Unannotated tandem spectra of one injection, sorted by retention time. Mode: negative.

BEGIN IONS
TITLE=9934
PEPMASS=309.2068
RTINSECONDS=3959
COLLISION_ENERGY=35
137.0716 3
171.0322 19
221.1973 9
229.0972 94
239.1768 49
251.1772 3
265.1870 2
273.2665 24
291.2034 100
END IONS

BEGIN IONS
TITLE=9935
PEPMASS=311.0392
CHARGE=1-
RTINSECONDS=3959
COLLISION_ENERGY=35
229.1067 39
230.1190 100
293.2340 5
END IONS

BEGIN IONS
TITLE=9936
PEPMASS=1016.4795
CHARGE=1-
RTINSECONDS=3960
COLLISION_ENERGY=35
308.0266 100
685.6921 20
702.0450 20
713.7346 36
880.0603 63
909.7144 24
918.1633 14
946.4698 32
954.4202 35
956.4175 44
972.7214 51
998.4712 45
END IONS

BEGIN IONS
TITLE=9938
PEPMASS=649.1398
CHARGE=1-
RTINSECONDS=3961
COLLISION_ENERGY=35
585.6677 4
602.8414 4
605.2425 100
613.1588 2
630.4498 3
END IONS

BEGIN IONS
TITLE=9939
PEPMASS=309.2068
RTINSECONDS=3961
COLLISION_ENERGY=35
171.1234 23
183.0236 2
221.1824 10
229.1298 92
239.1753 56
251.1881 3
273.2028 29
291.2401 100
END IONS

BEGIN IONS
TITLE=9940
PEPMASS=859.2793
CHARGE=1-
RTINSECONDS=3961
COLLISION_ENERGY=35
727.3395 100
END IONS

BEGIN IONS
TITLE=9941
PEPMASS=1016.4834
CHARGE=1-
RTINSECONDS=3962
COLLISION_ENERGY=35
308.1833 100
329.1859 9
533.1410 5
685.7413 36
701.7516 4
743.6980 6
827.3586 16
938.3075 21
942.4718 6
972.9856 20
978.2988 10
989.4272 4
998.4814 32
END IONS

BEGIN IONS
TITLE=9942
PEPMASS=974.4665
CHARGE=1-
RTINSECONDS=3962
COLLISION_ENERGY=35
308.0416 100
646.2800 5
799.4902 10
819.3387 12
886.9960 6
895.8419 10
906.2350 8
910.0138 8
911.7295 15
912.6918 28
926.3121 7
930.0552 7
955.1633 4
956.1983 14
END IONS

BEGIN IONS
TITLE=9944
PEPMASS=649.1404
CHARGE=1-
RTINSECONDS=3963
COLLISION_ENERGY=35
541.3765 3
564.8395 2
605.3375 100
END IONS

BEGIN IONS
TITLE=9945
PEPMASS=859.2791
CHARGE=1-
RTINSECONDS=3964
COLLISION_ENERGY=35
727.2836 100
END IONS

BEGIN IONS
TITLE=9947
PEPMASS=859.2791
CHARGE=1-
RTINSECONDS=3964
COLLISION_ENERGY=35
727.3032 100
728.3371 45
END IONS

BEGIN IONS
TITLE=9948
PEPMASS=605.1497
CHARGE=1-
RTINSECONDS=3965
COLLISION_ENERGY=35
269.0858 100
311.0269 4
443.1423 6
455.2972 3
473.2960 32
545.1783 37
559.7624 2
563.2171 69
END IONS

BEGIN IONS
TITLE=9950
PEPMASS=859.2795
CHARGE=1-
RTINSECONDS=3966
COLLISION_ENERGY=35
727.2757 100
END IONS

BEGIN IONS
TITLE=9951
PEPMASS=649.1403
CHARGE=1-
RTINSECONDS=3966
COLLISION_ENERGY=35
312.9993 2
397.1025 7
398.3881 7
415.4169 3
532.5558 3
575.4406 3
602.7595 6
604.8332 20
605.4599 100
613.4585 5
616.9887 3
631.2636 7
END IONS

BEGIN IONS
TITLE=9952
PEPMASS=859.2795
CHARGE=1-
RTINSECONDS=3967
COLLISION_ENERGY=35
727.2676 100
728.3491 34
END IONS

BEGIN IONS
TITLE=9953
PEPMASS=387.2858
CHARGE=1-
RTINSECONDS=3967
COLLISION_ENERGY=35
341.2402 100
343.0872 29
351.3641 6
369.2855 17
371.3829 4
END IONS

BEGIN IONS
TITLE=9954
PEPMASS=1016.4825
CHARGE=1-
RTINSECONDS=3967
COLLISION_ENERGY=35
308.2182 100
723.5958 4
732.7690 18
887.6682 16
954.3906 8
958.8008 25
988.7983 4
998.2091 63
998.9637 12
END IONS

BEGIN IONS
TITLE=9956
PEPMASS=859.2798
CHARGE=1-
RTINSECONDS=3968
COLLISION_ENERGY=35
727.3008 100
728.2682 40
END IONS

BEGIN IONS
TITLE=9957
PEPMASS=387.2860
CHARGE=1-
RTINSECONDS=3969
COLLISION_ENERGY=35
283.2769 8
341.1768 100
343.2119 40
345.0373 2
351.2416 3
369.3334 11
371.3099 5
END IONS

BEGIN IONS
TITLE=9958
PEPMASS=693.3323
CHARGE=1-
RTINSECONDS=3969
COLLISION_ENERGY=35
313.2952 5
387.6554 3
415.2616 3
505.5482 3
533.6536 4
561.3497 5
588.5222 5
647.2675 100
649.1090 10
652.3197 4
657.4258 4
671.2778 4
675.4453 3
678.3183 4
END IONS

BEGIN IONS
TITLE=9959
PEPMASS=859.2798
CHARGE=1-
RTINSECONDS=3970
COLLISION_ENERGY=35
727.4427 27
728.3350 100
729.3428 39
END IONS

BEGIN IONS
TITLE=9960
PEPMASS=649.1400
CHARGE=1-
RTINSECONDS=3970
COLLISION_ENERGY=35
297.3560 9
298.0361 3
339.0496 4
467.3619 7
491.3595 5
575.8414 4
589.3395 6
604.3077 17
606.3032 100
607.6849 4
617.8187 6
632.3923 7
634.6697 7
645.3624 4
END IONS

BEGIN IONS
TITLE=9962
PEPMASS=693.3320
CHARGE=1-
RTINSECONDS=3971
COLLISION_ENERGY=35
279.1602 3
313.1027 2
415.1855 4
609.1673 3
629.7516 3
647.2581 100
656.8397 2
675.3849 4
END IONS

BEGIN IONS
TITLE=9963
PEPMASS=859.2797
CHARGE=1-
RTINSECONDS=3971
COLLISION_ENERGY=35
727.2487 14
728.2663 100
729.3571 30
END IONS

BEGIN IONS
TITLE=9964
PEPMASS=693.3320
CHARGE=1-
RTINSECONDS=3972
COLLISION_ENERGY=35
259.3111 5
363.0635 5
392.0450 3
420.0927 3
436.1441 4
488.2408 5
610.0901 4
646.1854 4
648.2682 100
651.4608 3
660.1520 4
676.0248 22
676.9329 6
684.8262 2
END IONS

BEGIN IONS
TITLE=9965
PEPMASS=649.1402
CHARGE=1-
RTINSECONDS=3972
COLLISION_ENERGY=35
254.9313 8
291.2112 11
380.2038 10
417.3726 7
420.0947 9
453.2730 10
478.4806 6
559.8135 7
562.3798 7
595.0264 9
604.4148 29
605.4901 72
606.4507 100
631.4850 18
END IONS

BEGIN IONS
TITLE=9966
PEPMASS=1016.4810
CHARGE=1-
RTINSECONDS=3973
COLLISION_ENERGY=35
308.0308 100
309.0867 12
415.3391 6
705.6271 9
726.4850 11
780.9809 40
795.5007 8
829.3169 7
852.4866 9
904.8381 16
911.4728 6
946.6410 5
988.8562 6
998.6516 14
END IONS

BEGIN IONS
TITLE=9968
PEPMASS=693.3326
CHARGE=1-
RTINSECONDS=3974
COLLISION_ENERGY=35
397.2994 5
575.2150 3
611.2007 2
628.9317 2
647.2696 100
675.3981 3
678.1955 3
END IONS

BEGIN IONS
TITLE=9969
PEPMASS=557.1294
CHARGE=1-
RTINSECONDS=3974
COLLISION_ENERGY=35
471.2611 2
513.2482 100
END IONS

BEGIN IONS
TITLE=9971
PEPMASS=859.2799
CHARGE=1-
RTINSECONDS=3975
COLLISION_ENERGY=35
727.3855 17
728.3467 100
729.2985 27
END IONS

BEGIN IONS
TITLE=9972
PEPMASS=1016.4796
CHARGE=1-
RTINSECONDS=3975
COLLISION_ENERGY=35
308.1902 100
309.3281 20
690.7242 28
693.0253 18
765.4211 12
802.2430 20
877.2582 37
887.5671 18
894.3544 9
897.1593 10
899.5255 12
955.7354 57
993.5931 20
999.4971 29
END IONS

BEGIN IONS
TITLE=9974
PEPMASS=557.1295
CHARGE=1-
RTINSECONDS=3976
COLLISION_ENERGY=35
513.2480 100
539.2011 4
END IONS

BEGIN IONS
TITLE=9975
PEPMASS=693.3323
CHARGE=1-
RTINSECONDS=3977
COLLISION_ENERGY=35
300.0634 2
334.1770 3
413.2440 4
508.5415 4
614.1489 3
647.5572 18
648.2307 100
649.5751 2
662.1202 6
663.5102 3
664.1223 3
676.4292 3
END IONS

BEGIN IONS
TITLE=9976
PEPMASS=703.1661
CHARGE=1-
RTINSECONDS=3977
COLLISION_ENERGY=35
545.2794 2
617.2017 4
659.2383 100
684.9290 3
END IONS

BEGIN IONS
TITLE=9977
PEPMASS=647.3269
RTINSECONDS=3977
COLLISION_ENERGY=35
234.9605 2
253.1501 8
305.2246 3
397.2532 100
415.2449 48
563.1416 3
585.2912 3
587.3561 9
601.3945 7
603.3140 6
604.0963 3
617.4413 3
627.1396 3
629.2892 6
END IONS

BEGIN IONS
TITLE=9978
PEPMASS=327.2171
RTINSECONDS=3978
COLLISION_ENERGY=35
171.1618 33
185.0430 5
197.1791 7
201.0775 11
209.0855 4
213.1791 16
291.2475 25
309.3417 100
END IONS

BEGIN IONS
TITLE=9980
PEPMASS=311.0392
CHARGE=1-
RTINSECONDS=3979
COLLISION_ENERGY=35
229.0810 100
292.2854 4
END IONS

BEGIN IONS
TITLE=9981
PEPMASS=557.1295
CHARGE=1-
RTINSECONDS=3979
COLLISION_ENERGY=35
471.2508 5
513.1506 100
END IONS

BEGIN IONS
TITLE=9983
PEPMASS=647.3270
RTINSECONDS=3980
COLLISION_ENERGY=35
235.2020 5
249.2419 5
253.1426 10
287.2067 7
305.1183 6
397.2750 100
415.3003 44
561.2569 3
563.2591 6
571.5132 4
577.3745 5
579.1666 3
601.4277 7
615.4901 3
END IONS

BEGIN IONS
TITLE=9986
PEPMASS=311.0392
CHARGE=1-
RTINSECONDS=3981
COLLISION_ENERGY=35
229.0941 100
292.2397 5
END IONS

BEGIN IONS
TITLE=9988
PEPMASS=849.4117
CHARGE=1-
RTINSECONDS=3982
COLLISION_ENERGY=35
502.5291 23
592.2499 26
623.6183 21
645.7632 45
651.5147 40
728.0579 21
757.8622 39
759.3643 54
786.2803 30
789.7812 28
791.5884 22
805.2173 100
822.4818 36
825.6716 27
END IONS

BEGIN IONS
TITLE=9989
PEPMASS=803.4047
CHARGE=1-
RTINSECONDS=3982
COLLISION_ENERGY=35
589.0240 2
591.1796 7
609.4037 4
757.4698 3
772.0038 4
785.4619 100
END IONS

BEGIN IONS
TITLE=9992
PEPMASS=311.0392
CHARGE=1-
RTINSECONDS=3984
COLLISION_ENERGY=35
229.1208 100
292.2226 5
END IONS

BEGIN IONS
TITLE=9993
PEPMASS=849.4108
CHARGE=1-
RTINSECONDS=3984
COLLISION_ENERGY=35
587.3626 17
590.3908 30
595.3705 14
660.2961 56
716.6907 16
745.1593 22
763.1637 15
802.9649 93
805.3091 100
814.0478 42
817.6921 25
821.0606 18
826.1291 14
831.3055 21
END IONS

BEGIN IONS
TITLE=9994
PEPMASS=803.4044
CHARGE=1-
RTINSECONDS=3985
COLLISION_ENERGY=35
397.2075 3
591.1943 11
609.4145 6
676.8486 2
739.5611 2
740.3198 2
771.2056 3
785.5170 100
END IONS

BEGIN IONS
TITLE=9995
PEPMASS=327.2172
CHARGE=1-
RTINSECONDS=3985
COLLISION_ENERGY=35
171.1436 51
197.1486 4
201.1399 14
213.1640 22
283.2438 4
291.2227 19
309.3475 100
END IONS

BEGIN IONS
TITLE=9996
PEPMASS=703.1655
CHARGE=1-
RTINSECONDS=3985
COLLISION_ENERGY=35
545.3651 5
546.4312 2
659.2452 25
660.1871 100
END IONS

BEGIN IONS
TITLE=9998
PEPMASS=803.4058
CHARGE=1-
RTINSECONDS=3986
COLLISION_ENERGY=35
587.3588 3
591.4115 5
609.2662 5
757.2346 4
785.4023 100
END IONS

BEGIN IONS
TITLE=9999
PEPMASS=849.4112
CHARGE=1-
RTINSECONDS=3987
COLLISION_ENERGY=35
363.0330 23
397.4126 22
465.5668 26
537.3188 28
641.7051 31
693.1320 22
700.3243 51
757.4424 20
803.1325 40
805.5648 48
809.8898 100
813.0793 24
817.6514 21
831.3584 70
END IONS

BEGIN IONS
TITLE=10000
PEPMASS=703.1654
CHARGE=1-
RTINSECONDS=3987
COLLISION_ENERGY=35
451.3234 2
545.2504 7
659.4020 26
660.2338 100
END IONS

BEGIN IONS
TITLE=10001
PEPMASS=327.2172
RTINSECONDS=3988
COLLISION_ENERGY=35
157.0694 3
171.0648 49
201.1651 17
213.1523 21
227.1760 2
283.1838 3
291.3514 12
309.3091 100
END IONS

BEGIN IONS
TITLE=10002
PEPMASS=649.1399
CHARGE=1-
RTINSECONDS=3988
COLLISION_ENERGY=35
416.2440 7
418.4318 5
432.9067 9
487.4501 6
530.7877 5
563.8935 6
604.4957 10
605.3688 20
606.3346 100
607.2689 7
619.3799 5
630.2656 12
631.5106 16
632.4010 9
END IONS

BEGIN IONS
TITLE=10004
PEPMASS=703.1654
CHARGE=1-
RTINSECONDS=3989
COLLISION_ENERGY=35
545.2408 8
618.4468 5
641.4713 3
658.5966 3
659.4073 27
660.3051 100
685.3290 3
686.2674 2
END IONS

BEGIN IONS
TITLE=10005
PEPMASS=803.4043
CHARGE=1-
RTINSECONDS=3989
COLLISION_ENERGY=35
283.2429 2
397.2588 2
588.4097 3
592.2372 7
610.2996 5
612.3128 2
730.6904 3
732.8351 2
758.5673 5
760.4965 6
785.4863 13
786.4999 100
END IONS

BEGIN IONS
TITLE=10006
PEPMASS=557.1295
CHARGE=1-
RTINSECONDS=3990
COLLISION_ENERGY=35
350.1084 3
470.4034 3
472.2469 7
486.0901 3
504.1867 3
511.4593 4
513.1830 8
514.2422 100
540.0510 4
END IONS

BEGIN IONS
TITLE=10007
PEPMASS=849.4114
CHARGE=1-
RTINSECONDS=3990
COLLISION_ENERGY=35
519.0178 24
539.3138 20
557.7540 21
588.1439 37
725.7463 56
750.2369 19
759.8285 31
771.2707 33
790.6144 36
805.6515 20
806.7754 46
831.7115 100
832.6868 62
843.7429 66
END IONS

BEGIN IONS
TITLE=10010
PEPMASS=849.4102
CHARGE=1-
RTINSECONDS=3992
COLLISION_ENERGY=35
519.4479 19
542.3143 15
590.5457 44
595.2944 17
628.6949 19
730.5305 15
766.1994 64
787.2918 23
804.3554 28
806.6420 17
818.7724 65
827.9245 100
831.6854 48
832.6452 42
END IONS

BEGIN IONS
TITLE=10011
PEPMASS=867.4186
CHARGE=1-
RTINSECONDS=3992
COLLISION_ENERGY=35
329.3901 39
499.6542 25
507.4126 31
545.4408 50
617.2059 58
619.5498 35
629.1668 49
675.0615 25
714.2642 58
757.2245 29
823.3953 100
834.8946 55
848.4642 23
849.2070 67
END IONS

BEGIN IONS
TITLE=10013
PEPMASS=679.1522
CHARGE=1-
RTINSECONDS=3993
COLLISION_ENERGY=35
586.0098 2
633.0003 4
633.9708 2
635.3511 100
647.0644 3
669.7285 2
END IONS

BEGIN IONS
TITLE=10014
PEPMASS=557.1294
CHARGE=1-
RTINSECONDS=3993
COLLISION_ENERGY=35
469.3123 5
472.4679 4
478.4789 2
483.9755 4
514.2679 100
522.2039 2
540.1977 5
END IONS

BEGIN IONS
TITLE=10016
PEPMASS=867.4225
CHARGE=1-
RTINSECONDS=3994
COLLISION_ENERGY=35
459.2083 27
501.3564 38
648.3491 34
690.2633 68
693.3185 77
697.6247 36
765.7414 82
771.0530 100
803.3225 37
821.5710 32
823.4237 62
835.3232 37
845.4241 33
852.4545 42
END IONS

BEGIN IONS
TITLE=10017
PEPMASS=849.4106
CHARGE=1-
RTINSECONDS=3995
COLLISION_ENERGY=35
384.3913 28
418.3104 30
539.3601 53
567.8325 23
593.2809 100
619.8950 33
660.0350 41
724.2828 33
748.9360 31
752.0236 33
766.9657 39
806.3878 37
827.4136 72
832.1194 65
END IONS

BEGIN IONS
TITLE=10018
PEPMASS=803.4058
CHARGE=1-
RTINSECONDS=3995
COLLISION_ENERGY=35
415.2604 3
591.2961 2
592.2098 4
610.5006 5
706.3671 2
735.6592 2
758.8563 2
760.3939 4
767.7188 3
785.2938 9
786.5399 100
END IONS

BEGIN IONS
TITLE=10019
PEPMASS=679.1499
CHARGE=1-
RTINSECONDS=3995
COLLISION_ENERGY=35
592.5551 3
635.3310 100
END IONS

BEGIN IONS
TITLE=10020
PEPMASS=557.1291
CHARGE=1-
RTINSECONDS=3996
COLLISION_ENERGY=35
511.7079 7
514.1387 100
526.9199 3
END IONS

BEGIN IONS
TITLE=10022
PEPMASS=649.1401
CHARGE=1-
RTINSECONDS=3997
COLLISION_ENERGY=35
397.2399 2
487.5454 2
541.2590 3
602.7896 4
604.1664 3
605.2518 100
631.3057 3
END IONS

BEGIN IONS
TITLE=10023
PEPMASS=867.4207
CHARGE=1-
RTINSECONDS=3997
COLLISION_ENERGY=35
253.2370 39
341.2730 35
563.3340 28
607.2626 28
684.4699 19
761.5293 41
806.9843 20
821.2682 76
822.2394 21
823.4269 100
826.5595 47
828.8533 59
848.7718 50
849.6199 42
END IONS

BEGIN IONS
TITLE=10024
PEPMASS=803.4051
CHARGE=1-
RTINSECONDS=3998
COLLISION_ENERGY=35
379.3406 4
379.9977 4
397.1528 3
405.4128 3
528.5082 3
591.2017 3
592.3579 6
610.1694 4
757.9341 4
759.0649 3
767.0061 3
774.4617 3
785.5711 45
786.5180 100
END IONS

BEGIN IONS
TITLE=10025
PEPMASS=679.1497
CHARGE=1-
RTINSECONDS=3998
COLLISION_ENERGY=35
329.2117 2
620.8881 3
632.9348 4
635.2101 100
660.4760 2
661.4742 4
END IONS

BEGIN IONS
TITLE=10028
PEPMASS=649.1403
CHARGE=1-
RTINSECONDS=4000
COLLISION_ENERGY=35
349.2123 3
397.4728 3
487.3318 2
547.5943 2
587.4673 4
589.1782 2
605.1939 100
616.2449 5
631.3924 7
632.5579 3
END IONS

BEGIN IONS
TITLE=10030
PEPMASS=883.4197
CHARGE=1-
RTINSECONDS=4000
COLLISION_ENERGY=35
309.1401 32
328.2143 17
541.1407 17
667.8651 18
677.0883 19
731.5267 22
768.6257 26
781.1508 28
793.3502 100
817.3335 20
826.7493 24
832.7958 20
837.1312 29
851.6755 32
END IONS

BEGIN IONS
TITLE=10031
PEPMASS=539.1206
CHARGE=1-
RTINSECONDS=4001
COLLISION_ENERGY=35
405.9877 27
413.0047 21
421.7024 21
459.2343 38
479.4095 34
493.4066 75
494.1607 22
495.3700 56
503.5646 26
504.4295 24
511.5135 27
512.3740 29
520.6039 54
521.4730 100
END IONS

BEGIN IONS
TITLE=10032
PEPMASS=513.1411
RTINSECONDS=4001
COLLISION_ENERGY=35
163.0989 89
199.1412 6
227.0566 7
327.3657 8
349.1747 100
375.3423 7
380.0700 16
392.4484 7
452.9921 9
467.4453 6
469.4441 45
476.9620 11
493.2819 10
495.2651 19
END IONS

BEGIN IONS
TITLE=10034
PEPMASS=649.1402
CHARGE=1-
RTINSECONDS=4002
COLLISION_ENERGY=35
604.7133 8
605.3390 100
END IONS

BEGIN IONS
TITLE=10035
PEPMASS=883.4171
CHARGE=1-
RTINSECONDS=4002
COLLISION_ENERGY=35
419.2352 23
539.3226 16
587.4891 15
598.3658 17
702.7227 17
749.5005 22
779.2731 17
797.4906 17
806.6269 21
837.1479 37
838.7035 26
839.5992 100
847.0043 29
864.9955 16
END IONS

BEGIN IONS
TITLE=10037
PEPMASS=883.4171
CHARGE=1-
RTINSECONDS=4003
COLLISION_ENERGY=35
471.0580 23
499.0268 24
582.7994 14
632.4828 50
702.5434 45
738.4083 13
794.1027 100
803.5300 11
804.7213 31
816.4698 44
821.3464 12
839.5296 17
840.3972 27
847.9024 28
END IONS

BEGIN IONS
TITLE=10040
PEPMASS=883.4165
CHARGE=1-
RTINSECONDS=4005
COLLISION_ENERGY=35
357.2257 42
361.1606 43
471.3895 100
490.4642 22
553.4193 24
605.4996 53
631.4742 52
752.5499 27
819.5132 22
839.5497 78
842.9975 26
851.7204 27
865.1170 33
865.9634 30
END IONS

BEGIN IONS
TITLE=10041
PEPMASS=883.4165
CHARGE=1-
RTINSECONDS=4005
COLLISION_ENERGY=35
375.1126 23
461.1147 18
471.1180 28
673.1945 29
711.8278 100
763.6952 49
776.2084 39
808.3010 73
839.8723 18
850.2277 26
853.4458 67
861.9013 60
865.2446 21
866.5776 32
END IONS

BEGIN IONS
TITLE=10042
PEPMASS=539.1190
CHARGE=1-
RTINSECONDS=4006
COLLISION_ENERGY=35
323.1934 37
325.1227 34
360.4064 22
375.0022 49
425.0733 25
439.7516 36
443.3167 56
492.7664 27
493.4686 38
495.1365 81
503.2921 41
507.4411 27
520.2260 26
521.4871 100
END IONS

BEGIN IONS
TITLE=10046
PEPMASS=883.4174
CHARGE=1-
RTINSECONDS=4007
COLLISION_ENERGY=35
334.3455 36
450.6583 47
548.6222 55
657.3434 46
672.2753 68
736.6335 59
792.9800 97
797.5856 47
798.5203 50
837.8625 30
839.7068 31
840.6522 37
866.1022 81
867.0950 100
END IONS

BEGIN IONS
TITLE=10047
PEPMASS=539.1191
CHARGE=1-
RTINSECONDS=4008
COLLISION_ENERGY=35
378.1224 48
407.3532 25
425.2970 45
443.0556 29
443.6736 50
463.4391 34
493.4419 100
494.4661 43
495.2630 25
503.2901 38
511.5045 32
521.3817 34
522.1437 36
523.2034 33
END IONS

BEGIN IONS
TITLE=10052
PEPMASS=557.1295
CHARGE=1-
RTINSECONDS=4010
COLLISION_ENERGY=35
471.2651 3
513.1580 100
539.3873 4
END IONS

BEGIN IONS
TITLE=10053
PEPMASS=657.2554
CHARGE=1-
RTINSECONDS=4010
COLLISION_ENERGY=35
581.3351 63
594.2649 3
613.4111 54
625.3997 100
639.3492 5
END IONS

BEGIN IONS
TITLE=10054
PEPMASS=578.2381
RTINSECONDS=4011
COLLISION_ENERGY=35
327.9860 3
346.2000 100
534.8454 2
END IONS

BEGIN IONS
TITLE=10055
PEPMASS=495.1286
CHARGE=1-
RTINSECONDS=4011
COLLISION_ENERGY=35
143.0651 10
145.0706 41
163.0081 21
186.9341 100
301.0371 10
307.0287 24
375.1150 13
431.0241 67
435.1561 36
448.8369 16
453.2191 32
471.7221 13
476.5446 12
485.5031 17
END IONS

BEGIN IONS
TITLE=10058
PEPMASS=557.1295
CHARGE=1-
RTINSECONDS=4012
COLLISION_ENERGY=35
471.2578 4
511.2346 2
513.1829 100
END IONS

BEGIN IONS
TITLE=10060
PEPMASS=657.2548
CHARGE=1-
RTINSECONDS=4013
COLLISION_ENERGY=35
581.3259 74
613.3992 87
625.3647 100
639.4636 7
END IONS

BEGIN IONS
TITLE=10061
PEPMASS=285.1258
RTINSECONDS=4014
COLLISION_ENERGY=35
165.0863 2
169.1746 4
223.0975 6
225.1688 5
239.1747 11
241.2418 47
249.2312 4
253.0573 15
255.1605 3
265.1307 2
267.1111 100
268.0421 8
269.1915 22
275.8709 2
END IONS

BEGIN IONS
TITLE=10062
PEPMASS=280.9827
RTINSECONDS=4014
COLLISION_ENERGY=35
191.2270 5
193.9118 2
209.1626 5
235.0483 36
237.0423 36
239.2282 3
241.0920 4
247.3127 3
253.2352 18
261.2536 3
263.1444 100
265.0426 36
END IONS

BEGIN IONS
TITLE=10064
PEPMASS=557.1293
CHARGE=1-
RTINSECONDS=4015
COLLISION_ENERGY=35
349.1953 3
469.2744 3
471.2443 3
513.1569 100
539.2020 2
END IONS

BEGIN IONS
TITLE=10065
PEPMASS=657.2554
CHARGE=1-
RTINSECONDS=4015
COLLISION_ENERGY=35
581.3902 69
613.4258 65
625.3820 100
639.2568 4
END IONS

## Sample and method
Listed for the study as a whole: Petroselinum crispum, blank sample
Acquired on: LTQ-FT (Thermo Fisher Scientific)
Sample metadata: organism: Petroselinum crispum; treatment: cultivation shelf grown, 34S labeled; cultivar: Paramount; tissue: shoot
Study: LC-MS analysis of parsley
Repository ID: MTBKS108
